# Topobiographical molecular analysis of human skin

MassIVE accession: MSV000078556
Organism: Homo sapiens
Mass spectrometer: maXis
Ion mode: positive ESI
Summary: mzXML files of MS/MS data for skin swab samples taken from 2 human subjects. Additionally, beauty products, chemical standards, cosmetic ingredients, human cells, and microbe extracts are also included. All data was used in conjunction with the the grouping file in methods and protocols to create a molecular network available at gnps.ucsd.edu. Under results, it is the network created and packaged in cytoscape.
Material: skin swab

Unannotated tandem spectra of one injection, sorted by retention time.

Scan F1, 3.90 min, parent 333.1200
Peak m/z	Int.
88.9771	2.3
105.0315	10.7
106.0326	4.2
109.0981	4.9
137.0571	2.8
144.1326	3.4
149.0577	100.0
150.0599	21.1
151.0618	2.5
160.9885	4.7
167.0658	3.3
178.9993	2.5
188.8607	3.1
191.0578	2.6
197.0098	2.3
223.0828	3.0
235.1489	2.3
236.0859	13.2
237.0429	2.3
245.0888	7.2
248.1028	3.3
257.0988	2.6
289.0180	2.5
291.1174	4.0
295.0736	2.3
295.1884	2.3
295.2291	4.2
296.1869	3.4
297.2383	4.1
313.3097	2.9
315.1201	7.9
315.1725	2.6
316.1220	2.4
322.1550	2.8
331.1886	5.6
331.2221	3.1

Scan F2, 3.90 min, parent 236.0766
Peak m/z	Int.
101.0582	7.8
105.0308	52.4
106.9887	7.1
121.0157	7.1
122.0986	7.5
147.0713	6.8
160.9876	23.8
163.0465	7.1
163.0737	61.6
175.0702	8.2
178.9996	15.3
187.0427	8.5
196.0520	16.0
197.0110	24.5
199.1670	8.2
202.0561	7.1
214.0694	15.6
215.0195	18.7
217.0629	7.5
217.1025	12.9
218.0922	7.1
219.1505	7.8
223.0776	100.0
223.2012	7.5
224.0783	6.5
226.1096	7.8
229.0940	12.9
232.0830	13.3
233.0834	6.5
234.0787	12.2
234.1409	8.5

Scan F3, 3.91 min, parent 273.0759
Peak m/z	Int.
96.9946	7.2
98.9813	10.9
105.0291	12.4
107.0524	6.6
115.0537	19.6
117.0689	6.1
121.1010	6.6
125.0934	6.9
128.0751	7.8
129.0715	7.2
149.0598	5.8
161.1253	7.8
175.0112	40.9
177.1624	6.6
179.0914	5.8
181.0336	5.8
187.0123	35.4
188.0190	11.8
193.0834	5.8
197.0337	13.8
207.1349	8.1
215.0446	100.0
216.0452	7.8
217.0539	7.8
217.0823	16.4
221.1459	5.8
223.1149	7.8
233.0564	5.8
237.1499	7.2
248.1272	7.2
253.1733	6.3
255.1638	5.8
256.0348	6.9
257.2448	13.5
260.1550	7.8
267.0501	6.3

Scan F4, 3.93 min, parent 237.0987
Peak m/z	Int.
105.0320	94.5
111.1181	25.3
119.0879	22.0
120.9917	25.3
123.0781	46.1
129.0219	25.3
133.0316	23.1
137.0539	25.3
138.0472	33.0
147.1243	23.1
153.0943	27.5
157.0480	28.6
161.0938	30.8
163.0734	100.0
173.0923	29.7
178.9998	25.3
179.0702	26.4
181.1594	27.5
187.0046	25.3
193.1194	72.5
196.1371	29.7
197.0020	39.5
201.9855	22.0
205.0799	26.4
209.0968	24.2
215.0197	83.5
216.0885	31.9
217.0687	25.3
219.1486	45.1
222.1480	22.0
223.0732	39.5
230.0278	24.2
233.0560	24.2
234.0465	23.1

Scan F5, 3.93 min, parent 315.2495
Peak m/z	Int.
105.0321	31.4
106.0346	5.8
140.0587	3.9
148.8463	3.1
149.0577	100.0
150.0625	5.8
155.9984	3.3
171.1075	3.6
174.0510	3.6
177.0898	13.0
178.9957	3.1
190.0922	3.6
199.0716	4.2
204.1102	4.0
207.0949	4.3
212.1988	97.3
213.2039	19.9
217.1097	3.7
219.0936	3.9
219.1357	3.6
220.0957	3.3
225.0774	3.9
226.0916	3.1
228.1110	3.7
231.0765	3.3
237.1102	5.1
241.0574	3.1
255.1227	4.0
273.0186	3.9
277.2165	6.4
278.9704	3.3
286.1118	3.7
287.0811	3.4
313.1598	15.8
313.1970	3.3
313.7391	4.5

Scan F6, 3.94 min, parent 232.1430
Peak m/z	Int.
99.9798	5.6
101.0576	12.1
105.0311	16.8
111.0420	28.6
116.9947	7.4
128.0976	7.1
129.0332	6.2
129.0532	38.4
130.0556	8.0
133.0637	8.0
147.0620	26.9
150.0397	7.1
155.0438	6.5
160.9887	6.8
161.0926	6.8
171.0113	7.4
178.9939	5.9
179.0516	6.2
184.0421	7.1
185.0089	6.2
196.0564	8.0
196.9761	7.4
197.1143	38.4
198.1022	6.5
201.0907	5.9
212.0539	5.9
213.0917	6.8
215.0204	5.9
215.1251	100.0
216.1252	6.5
217.1047	6.8
223.0762	14.2
229.0699	7.1

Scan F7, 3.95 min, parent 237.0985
Peak m/z	Int.
95.0795	3.7
99.0457	4.0
105.0316	65.3
105.0685	3.1
106.0371	4.0
116.9991	3.5
131.0032	3.1
132.0863	3.8
135.0780	3.4
145.0314	4.0
152.1070	3.5
160.9917	3.2
163.0735	100.0
163.1105	3.7
164.0768	7.8
165.9995	3.2
166.0559	3.5
175.0360	3.8
177.0880	3.8
178.0836	4.1
179.0037	3.2
195.9840	3.5
200.1024	3.7
203.0125	3.7
209.0623	3.2
215.0209	4.0
217.1566	3.5
219.0945	3.2
219.1480	8.8
220.1283	6.6
221.0736	4.9
223.0824	4.6
224.0902	4.1
227.1092	3.2
235.0605	4.9
235.1672	6.5

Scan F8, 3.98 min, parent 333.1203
Peak m/z	Int.
105.0321	20.4
141.1455	3.6
147.1195	4.0
149.0576	85.1
150.0608	9.5
160.9921	7.6
163.0744	3.6
178.9998	11.0
190.9785	3.9
197.0109	5.0
201.0033	3.9
204.1045	4.0
213.1642	3.9
215.0261	4.0
224.0782	4.1
234.1164	4.4
235.1061	4.6
236.0853	100.0
237.0900	4.0
238.0710	4.0
245.0917	27.0
247.0901	8.0
255.0527	3.7
271.2180	4.0
274.0872	3.9
277.0764	4.0
277.2127	4.3
295.0824	5.0
300.1381	4.0
312.0202	7.8
313.2356	4.1
314.2710	3.7
315.1169	13.5
317.1323	4.3
331.1580	4.0
333.1231	7.6

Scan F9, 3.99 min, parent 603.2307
Peak m/z	Int.
105.0685	1.6
111.0824	1.9
161.0875	1.5
163.0730	1.8
231.1024	1.8
233.0803	1.4
261.1076	32.1
261.1822	1.4
262.1100	5.4
263.0749	1.6
265.1234	1.8
268.9081	1.9
296.0773	1.4
301.1620	1.5
303.1526	1.7
311.0929	1.5
315.0857	1.6
363.1727	1.8
365.1331	100.0
365.1924	2.3
366.1365	20.8
367.1391	4.8
367.2084	1.5
381.1081	1.6
385.1319	1.5
387.1364	2.2
401.1476	1.8
425.2436	1.5
428.0977	1.9
433.1931	2.8
446.2754	1.5
487.3350	1.5
497.2867	1.6
531.2821	1.8
549.3016	1.9
601.3174	2.1

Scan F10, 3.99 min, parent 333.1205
Peak m/z	Int.
99.0773	2.6
105.0320	14.0
106.0346	6.9
112.9869	2.9
137.1004	2.7
149.0575	100.0
150.0600	20.2
151.0642	2.7
151.0912	5.1
160.9866	6.5
167.0642	4.0
180.0399	2.7
181.0042	3.1
198.0546	2.7
227.1750	3.1
233.1410	2.7
236.0852	40.1
237.0870	2.9
239.1166	3.3
245.0894	23.2
246.1088	2.6
249.1812	2.7
250.0796	3.1
257.0729	2.6
258.1036	2.9
277.2165	2.6
286.1084	3.4
295.0852	6.3
295.1304	3.2
297.1736	2.6
303.1214	2.7
313.0965	4.6
315.1202	13.0
316.1231	4.3
327.1917	2.6
331.1090	2.6

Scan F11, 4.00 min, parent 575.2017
Peak m/z	Int.
105.0314	3.2
119.0857	3.6
122.0798	2.8
123.0428	2.9
128.1126	2.9
129.0693	3.0
138.9808	2.8
156.9882	3.0
169.0866	2.8
177.0910	2.9
193.1580	2.9
201.1302	3.2
209.0389	3.0
213.0916	3.3
221.1534	3.0
244.0701	3.4
261.1068	45.1
262.1103	10.7
269.9328	3.3
276.1384	2.9
335.1420	3.0
337.1027	100.0
338.0547	3.4
338.1057	28.9
339.1131	7.6
365.1274	5.4
378.1989	3.6
395.1218	3.7
399.2465	3.6
403.1291	2.9
403.9918	3.6
412.1647	3.2
483.2792	3.0
512.3536	3.0
558.4285	2.9
573.2579	4.3

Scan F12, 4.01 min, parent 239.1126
Peak m/z	Int.
105.0319	86.1
106.0344	3.7
119.0423	2.3
121.0572	2.7
123.0406	2.5
125.0912	2.3
139.1120	2.5
163.0734	100.0
164.0759	23.8
167.0616	2.4
179.1420	2.8
191.0500	2.7
195.0332	2.9
195.1387	3.0
197.0082	2.1
220.0873	2.9
220.1345	5.2
235.0055	2.7
237.1007	3.4

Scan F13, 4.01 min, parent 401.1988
Peak m/z	Int.
105.0338	48.4
121.0638	31.3
126.1206	37.5
129.0534	39.1
131.1101	42.2
139.0740	40.6
145.0625	40.6
155.0694	36.0
160.9891	32.8
163.0719	79.7
210.0724	42.2
213.1130	60.9
225.1031	34.4
227.1268	100.0
228.1799	34.4
238.0938	36.0
241.1808	31.3
245.0712	51.6
268.1099	50.0
272.1880	36.0
284.1511	32.8
290.1885	32.8
302.1322	32.8
303.0951	34.4
305.1462	37.5
306.1716	37.5
311.1104	36.0
313.1371	43.8
323.1976	34.4
328.1200	36.0
334.1001	32.8
347.2115	45.3
348.2004	34.4
359.1514	32.8
383.2025	48.4
399.2976	54.7

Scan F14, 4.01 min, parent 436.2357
Peak m/z	Int.
105.0318	5.3
111.0419	8.9
112.0490	5.3
113.0590	8.1
115.0396	5.5
124.0018	5.3
124.0837	5.5
127.0743	7.2
137.1083	6.6
147.0374	5.1
155.0696	18.7
156.0717	17.4
181.0443	5.3
213.0829	6.2
213.1135	7.6
217.1035	8.1
225.0733	8.7
227.1243	7.2
231.1186	25.9
239.1227	5.3
244.0483	5.9
245.1342	12.5
255.0558	5.5
261.1310	8.1
270.1026	5.7
283.1733	5.5
298.0922	5.5
327.1484	5.5
381.2555	5.7
383.2022	5.9
389.1739	11.3
390.1813	5.5
401.2117	28.2
433.0647	7.2
433.2054	77.3
434.2090	100.0

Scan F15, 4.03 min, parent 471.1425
Peak m/z	Int.
119.0856	15.6
124.0460	18.5
159.0299	17.8
169.1004	15.6
178.9930	16.3
181.0630	17.0
206.1146	18.5
213.1234	16.3
229.1118	15.6
229.1510	17.0
233.0816	23.0
234.0846	20.0
236.0764	17.8
237.0703	17.0
243.0678	17.0
254.1168	15.6
261.1038	100.0
262.1017	17.0
273.0907	21.5
279.0494	28.2
279.1661	15.6
283.1599	15.6
296.0498	16.3
297.0606	49.6
351.1335	16.3
354.1315	17.8
358.0859	17.0
371.2712	16.3
397.1832	16.3
401.3067	18.5
409.9999	21.5
437.2326	16.3
444.5297	16.3
454.1468	16.3
468.2811	19.3
469.2390	16.3

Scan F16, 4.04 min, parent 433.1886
Peak m/z	Int.
99.0419	10.2
101.0587	5.7
111.0424	37.0
113.0585	18.7
127.0735	16.8
129.0511	8.0
155.0682	100.0
156.0724	10.2
173.0784	19.1
199.0958	4.9
217.1060	43.3
261.1319	7.2
283.1466	4.6
345.1528	12.0
389.1792	69.5
390.1809	16.5
391.1846	4.5
401.2142	5.9
413.2164	5.3

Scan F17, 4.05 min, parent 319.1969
Peak m/z	Int.
101.0585	25.7
102.0608	9.3
103.0626	5.6
111.0425	21.8
125.0889	4.6
129.0519	50.9
130.0582	10.2
133.0981	4.6
147.0606	15.7
148.0662	6.7
150.0591	4.6
163.0693	5.1
173.0635	4.6
197.1165	14.4
199.1584	4.6
201.1118	14.4
202.1125	6.5
215.1253	100.0
216.1290	12.5
229.0878	5.8
231.0782	4.6
236.8989	5.3
245.0837	6.0
265.1734	5.3
267.1787	4.9
273.1695	5.6
274.1662	5.3
279.0545	5.1
282.1338	5.3
296.0875	4.9
301.0584	7.4
301.1598	8.8
301.1977	64.4
302.2086	18.8
310.1397	4.9
310.1678	5.3

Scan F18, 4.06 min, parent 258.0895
Peak m/z	Int.
105.0320	34.6
106.0351	4.5
115.0034	1.2
117.0892	16.8
118.0927	2.3
123.0414	2.1
139.0686	1.2
160.9877	3.7
163.0735	100.0
164.0777	15.8
173.0452	1.9
173.1494	1.3
179.0001	6.0
179.9998	1.8
181.0010	1.2
184.0717	1.5
191.0582	1.2
197.0084	4.6
197.0801	4.5
206.0873	2.0
215.0211	3.1
217.0812	1.8
223.0745	1.9
236.0859	4.5
237.0869	1.3
239.1259	75.4
240.1289	25.0
241.1026	1.3
241.1336	2.0
245.0932	3.7
246.0931	1.3
256.1970	1.2

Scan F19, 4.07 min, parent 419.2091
Peak m/z	Int.
125.0951	8.1
127.1427	6.6
149.0234	6.6
155.0512	7.2
163.0718	6.9
171.0970	6.6
175.0895	6.9
180.9747	6.6
191.0664	9.2
192.0653	7.2
213.1105	39.6
214.1142	12.4
217.0851	6.6
217.1078	6.9
217.1386	21.1
223.0868	10.4
223.1245	7.8
227.1269	73.7
228.1266	9.0
231.1245	11.0
232.1244	11.3
245.1363	59.8
247.1453	6.6
261.1100	15.0
262.1019	6.6
292.1391	6.6
297.1044	8.4
308.1647	7.5
369.2268	19.9
370.2300	6.9
383.2050	24.9
384.2031	12.1
387.2344	35.8
401.2137	100.0
402.2202	23.4
417.2160	9.0

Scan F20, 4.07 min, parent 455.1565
Peak m/z	Int.
112.0884	5.5
147.0447	6.7
149.0574	5.3
151.0397	4.8
156.0728	6.0
167.1387	5.3
178.9983	5.1
187.1178	5.3
205.0684	4.6
209.0852	4.6
209.1829	5.3
213.1148	5.1
217.1418	5.3
237.1193	6.2
252.0991	6.5
258.0990	8.3
261.1064	100.0
262.1080	18.7
272.0830	5.3
275.0920	5.5
277.1833	4.6
294.2089	4.8
305.0559	12.0
315.1597	6.2
326.9614	4.8
334.0980	6.9
341.1321	5.1
347.6589	5.5
355.7084	6.2
359.1891	5.5
363.2435	4.8
385.2410	5.8
387.9305	5.5
413.1581	5.8
453.2025	19.8
453.2935	6.5

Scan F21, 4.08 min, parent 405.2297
Peak m/z	Int.
97.1043	5.1
108.0896	6.1
111.0447	4.9
125.0924	9.6
127.0713	9.6
143.1047	8.1
171.0997	14.5
177.1237	5.5
181.0844	5.3
189.1098	15.7
190.0839	5.3
197.0096	9.4
199.1344	8.6
214.0756	8.8
215.0172	7.9
217.0826	9.8
217.1413	63.1
218.1431	14.0
223.0780	13.4
227.1262	33.0
228.1292	5.3
245.1355	77.6
246.1410	15.9
247.1404	6.1
259.1010	5.1
295.2328	5.1
310.1097	10.8
311.1160	17.7
358.1838	5.1
369.2251	26.3
370.2318	12.8
371.0721	5.5
372.2124	6.9
387.2329	100.0
388.2414	10.0
403.2184	7.9

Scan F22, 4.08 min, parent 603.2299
Peak m/z	Int.
111.0782	2.5
129.0715	3.8
129.1009	2.2
149.0525	2.6
163.0798	2.3
171.1152	2.2
181.0737	2.2
185.1387	2.2
189.1011	2.2
207.0920	2.4
226.9952	2.3
227.1241	2.3
237.9834	2.5
240.1390	2.3
258.1387	2.3
261.1072	30.5
262.1072	8.7
283.0696	2.4
301.1071	2.5
322.2012	2.5
365.1324	100.0
365.1970	2.4
366.1367	30.7
367.1396	4.2
370.2759	2.4
373.7309	2.3
401.1236	2.6
429.2090	2.5
431.1430	2.4
483.3403	2.3
483.6813	2.8
484.1230	2.7
546.3170	2.4
568.2101	2.4
600.3770	3.1
601.1664	2.5

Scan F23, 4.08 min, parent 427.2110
Peak m/z	Int.
95.0484	53.2
109.0592	46.8
127.0780	53.2
133.0683	59.6
147.0712	46.8
150.0299	53.2
175.1087	57.4
179.0036	48.9
181.1246	53.2
183.1315	46.8
184.0690	48.9
189.1257	53.2
193.0917	51.0
223.1268	46.8
230.9966	46.8
233.0808	53.2
237.1407	48.9
271.1457	46.8
273.1072	51.0
280.1071	46.8
287.1147	100.0
310.1083	66.0
310.1627	51.0
324.1347	55.3
331.2426	48.9
333.2031	51.0
335.2239	48.9
356.1661	57.4
357.2137	51.0
373.1738	63.8
375.2391	48.9
395.2363	83.0
395.2809	76.6
408.1342	48.9
408.2748	55.3
425.2418	48.9

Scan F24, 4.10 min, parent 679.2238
Peak m/z	Int.
105.0358	4.1
105.0705	6.0
125.0023	4.1
183.1127	4.1
193.0503	4.6
207.0691	4.3
209.1715	4.1
222.1272	3.9
239.1504	4.4
278.1076	3.8
317.1925	3.8
333.1596	3.8
336.3643	4.6
337.1009	50.1
337.1904	4.3
338.1059	26.9
339.1046	4.4
348.1052	4.4
349.1960	4.4
351.1909	4.6
353.2277	6.3
360.2186	4.4
365.1327	100.0
366.1359	31.7
367.1338	4.7
369.1979	4.4
374.6501	3.8
413.1663	3.8
501.8949	4.1
504.6022	4.1
510.2271	4.3
510.3394	4.1
533.3095	3.8
568.0776	4.6
617.2026	3.9
649.2957	5.0

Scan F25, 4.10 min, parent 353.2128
Peak m/z	Int.
117.0658	12.5
119.0792	15.8
123.0472	12.5
125.1068	16.4
128.0751	13.2
130.9963	15.8
147.0302	13.8
149.0598	13.8
149.0938	14.5
173.0818	15.8
175.0719	14.5
190.1113	13.8
191.1022	12.5
193.0807	17.1
197.0542	12.5
212.0712	23.0
233.1835	13.2
237.9896	14.5
245.0823	12.5
252.0137	16.4
255.0750	15.1
255.1448	17.1
257.0697	14.5
261.1340	14.5
267.0952	17.8
267.1440	13.8
275.1811	18.4
278.1242	14.5
279.1862	13.2
289.1176	37.5
289.1599	13.8
291.1071	15.8
300.1106	13.8
303.0799	17.8
333.1705	13.2
351.2137	100.0

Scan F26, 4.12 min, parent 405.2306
Peak m/z	Int.
97.0979	1.1
105.0684	1.2
125.0945	5.2
126.0938	1.1
143.1048	2.6
144.1112	1.3
149.0556	1.3
163.0726	1.5
171.0988	8.0
172.1051	1.3
189.1100	5.5
199.1293	2.3
200.1338	1.8
211.1274	1.4
217.0744	1.7
217.1411	18.3
218.1439	4.3
223.0778	3.3
227.1253	17.2
245.1358	30.7
246.1400	2.0
267.1244	1.0
310.1131	1.7
311.1156	1.9
313.1989	1.5
349.2378	1.1
369.2239	20.8
370.2256	5.0
387.2346	100.0
388.2384	20.8
389.2391	4.4
403.2039	2.1

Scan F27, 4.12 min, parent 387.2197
Peak m/z	Int.
99.0813	27.4
105.0308	50.0
125.0912	27.4
133.0935	30.9
138.0284	26.2
143.1079	28.6
155.0141	27.4
155.0363	29.8
163.0758	30.9
171.0985	91.7
177.0909	26.2
181.0443	26.2
189.0437	28.6
189.1072	58.3
195.0970	27.4
199.1326	29.8
203.1455	26.2
209.0449	36.9
220.1463	32.1
227.1280	40.5
228.0838	27.4
236.0887	46.4
245.1319	64.3
246.0464	32.1
255.0590	32.1
267.0594	30.9
274.1365	32.1
288.1018	54.8
295.1887	100.0
297.1010	34.5
307.1987	26.2
313.2039	26.2
352.2148	40.5
369.2199	97.6
370.6815	30.9
385.2207	97.6

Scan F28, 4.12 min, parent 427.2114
Peak m/z	Int.
91.0519	24.2
95.0504	19.4
109.0571	17.7
113.0672	18.5
182.1186	21.0
189.1257	17.7
210.1156	23.4
217.1564	20.2
222.1567	17.7
225.1078	19.4
229.0999	21.0
230.1633	17.7
231.0961	22.6
233.0807	17.7
240.0921	17.7
242.0893	21.8
245.0837	21.0
257.2482	19.4
273.2255	24.2
274.0773	19.4
277.1110	18.5
277.1469	17.7
279.1762	20.2
280.1270	21.0
284.1612	21.0
291.1861	21.0
299.0919	17.7
315.1844	17.7
328.1668	19.4
335.1766	18.5
377.2418	44.3
387.2338	20.2
393.2567	31.4
425.1877	23.4
425.2456	100.0
425.2938	24.2

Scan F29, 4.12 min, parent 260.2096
Peak m/z	Int.
88.0904	47.8
99.0437	52.3
106.0807	54.6
107.0915	43.2
109.0965	45.5
165.0798	29.6
167.0359	47.8
172.0163	56.8
194.9749	45.5
196.1342	47.8
199.1673	81.8
200.1708	47.8
209.1829	45.5
211.1400	47.8
215.9890	54.6
217.0451	56.8
217.0779	100.0
218.0793	34.1
227.1570	43.2
258.0971	50.0
258.2505	45.5

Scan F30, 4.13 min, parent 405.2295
Peak m/z	Int.
105.0297	7.0
105.0644	4.8
121.0638	6.7
125.0948	7.2
143.1032	9.8
163.0744	13.0
171.0990	17.8
179.0004	6.8
189.1127	12.7
217.1394	13.7
218.1447	7.0
223.0763	11.7
227.1244	13.0
229.1402	7.5
231.1175	5.7
239.1420	6.0
241.1551	5.7
245.1364	24.5
251.0449	5.8
277.2120	15.3
277.8457	5.0
295.2226	7.5
311.1204	8.3
331.2281	5.2
353.2080	5.2
355.2099	6.2
365.1324	9.0
369.2203	16.8
369.2590	16.8
370.2345	6.8
371.2333	7.2
386.2270	5.0
387.2350	100.0
388.2341	24.2
389.2460	9.0
405.2261	11.2

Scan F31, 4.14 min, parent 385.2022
Peak m/z	Int.
100.9882	50.0
101.0581	100.0
105.0310	70.5
123.0428	59.1
127.1139	63.6
128.0638	50.0
129.9675	50.0
131.0486	52.3
153.0598	52.3
160.9890	56.8
165.0914	50.0
167.1079	81.8
171.0995	81.8
173.1132	50.0
177.0902	61.4
202.0475	50.0
203.1228	50.0
223.0763	50.0
234.1498	52.3
235.0786	52.3
237.0865	52.3
259.1971	52.3
271.1165	56.8
274.1069	52.3
275.1184	52.3
277.2106	61.4
288.0952	59.1
289.1003	59.1
291.1240	56.8
297.1078	70.5
311.1840	56.8
328.1164	56.8
347.2200	70.5
367.2480	86.4
373.0970	75.0
383.2511	65.9

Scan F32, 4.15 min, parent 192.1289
Peak m/z	Int.
91.0523	4.4
100.0753	4.9
105.0317	100.0
106.9784	1.5
107.0833	1.2
108.9865	1.8
118.0638	1.4
119.0471	56.9
120.0511	4.6
123.0415	13.0
124.9867	1.3
128.0166	1.6
133.0988	1.6
135.1149	1.7
136.0711	1.5
136.1174	1.2
136.9701	1.3
147.0688	1.3
149.0549	1.3
151.1082	1.3
152.0677	1.9
158.1587	1.5
161.0597	1.3
167.9737	1.5
170.0584	1.3
173.1315	1.3
177.0903	6.1
190.1223	1.6

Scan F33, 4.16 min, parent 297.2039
Peak m/z	Int.
102.0881	3.7
105.0668	5.6
107.0442	3.7
107.0831	5.6
109.0965	3.5
117.0501	3.2
120.0766	5.6
121.0769	3.2
122.0922	4.9
136.0780	3.5
139.0018	3.4
146.0718	5.2
149.1132	3.2
151.1265	5.6
153.1213	3.2
161.0945	8.3
163.0746	4.2
177.0892	10.7
178.0473	3.7
178.1197	5.8
179.0078	4.4
188.0800	3.2
191.1519	3.5
195.1470	81.9
196.1501	21.7
202.0673	3.8
213.1559	3.5
249.1905	3.4
257.2492	12.5
269.0623	7.8
275.2528	5.2
279.0133	3.4
279.2045	100.0
280.2062	26.7
281.0429	3.9
285.0935	3.9

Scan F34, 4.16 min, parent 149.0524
Peak m/z	Int.
105.0315	100.0
106.0325	23.6
109.0986	13.4
119.0336	17.2
129.0150	14.0
133.0637	14.6
140.9825	12.7

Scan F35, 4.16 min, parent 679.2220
Peak m/z	Int.
108.0958	3.1
123.0428	3.0
131.0795	3.1
159.0826	3.1
173.0952	3.0
197.1183	3.5
199.0911	3.1
245.1069	3.7
253.0974	3.4
269.1885	3.4
293.1663	3.4
321.8551	3.2
331.2101	4.7
335.0674	3.2
337.1023	47.4
338.1029	12.3
365.1328	100.0
366.1378	33.4
367.1365	6.6
368.1443	3.1
371.1372	3.1
377.7350	3.2
425.2722	3.1
456.6968	3.4
461.2586	3.1
478.6878	3.9
480.6516	4.3
488.2921	3.1
507.2943	4.5
530.5078	4.1
535.3131	3.2
570.3163	3.1
579.0095	3.4
595.0255	3.2
653.3283	3.2
677.2704	3.4

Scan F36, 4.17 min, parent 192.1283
Peak m/z	Int.
91.0493	5.6
92.0544	5.1
101.0761	5.6
105.0319	100.0
109.0965	4.5
117.0679	4.7
119.0486	19.9
120.0509	4.9
121.0638	5.1
123.0416	12.7
131.0121	5.4
141.9662	4.7
145.1007	5.1
159.0750	5.6
166.9794	5.4
167.9753	5.1
171.0112	4.7
175.0385	4.5
175.0806	4.2
175.1174	5.4
175.1437	5.4
177.0877	3.3
180.0665	4.5

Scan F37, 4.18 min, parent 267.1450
Peak m/z	Int.
105.0316	39.5
105.0664	50.0
109.0989	100.0
115.0055	50.0
121.0659	65.8
133.1003	57.9
182.0944	57.9
183.0615	71.1
183.0953	57.9
184.0905	60.5
189.1585	55.3
203.1086	57.9
207.1348	60.5
209.1206	39.5
213.1234	55.3
225.1806	57.9
231.1341	52.6
233.1439	60.5
241.1066	60.5
247.1674	34.2
249.1417	44.7
265.1389	63.1

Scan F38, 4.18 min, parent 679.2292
Peak m/z	Int.
102.0559	4.1
119.0856	3.7
122.0677	3.8
131.0827	6.1
157.1028	3.5
163.1759	3.5
222.9397	3.5
235.1091	3.4
245.1417	4.1
247.1640	4.3
249.0900	4.8
250.0857	4.1
265.1523	4.3
267.1501	3.8
267.9828	4.0
293.1884	3.4
301.1549	4.0
305.1913	3.5
321.1207	3.5
323.0546	3.8
334.1363	3.8
335.1824	4.0
337.1027	39.9
338.1017	12.4
339.1082	5.1
363.1525	3.4
365.1322	100.0
366.1361	28.6
367.1303	7.1
388.7375	3.7
394.2842	3.7
448.2597	3.5
457.1756	7.5
463.0193	3.5
467.2815	4.3
481.2793	4.1

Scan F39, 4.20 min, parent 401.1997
Peak m/z	Int.
91.0538	6.6
101.0575	15.7
105.0317	5.8
111.0423	16.5
115.0503	5.8
137.0934	10.1
138.0985	7.2
141.0202	9.3
145.0624	6.6
149.1204	6.6
155.0982	6.1
163.0715	22.1
177.0433	7.4
183.0998	17.3
193.0640	6.1
201.1111	100.0
201.1921	6.1
202.1124	12.0
215.0842	8.0
221.1178	6.1
229.1406	11.4
233.0699	6.4
239.1103	6.6
255.1596	8.2
257.0632	6.1
259.1938	11.2
273.1701	18.6
293.2083	9.8
301.0928	6.6
321.1670	6.1
349.2324	6.4
358.1310	6.1
365.0266	6.6
369.2691	10.4
383.2062	9.3
387.1280	6.1

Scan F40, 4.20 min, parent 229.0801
Peak m/z	Int.
97.0984	37.7
127.0668	45.9
129.0202	39.3
141.0220	85.2
147.0318	77.1
149.0559	77.1
152.0824	42.6
155.1007	41.0
159.0294	42.6
163.9387	41.0
166.9944	34.4
167.1412	34.4
168.0060	44.3
168.1421	36.0
171.0216	50.8
174.0692	39.3
178.0473	37.7
179.0116	42.6
184.0555	44.3
185.1657	36.0
187.0208	52.4
187.1156	54.1
193.0612	41.0
200.0544	39.3
202.0659	100.0
203.0201	54.1
206.0832	36.0
208.0974	41.0
209.1527	73.7
213.1408	36.0
216.1439	47.5
222.0767	52.4
227.1603	36.0
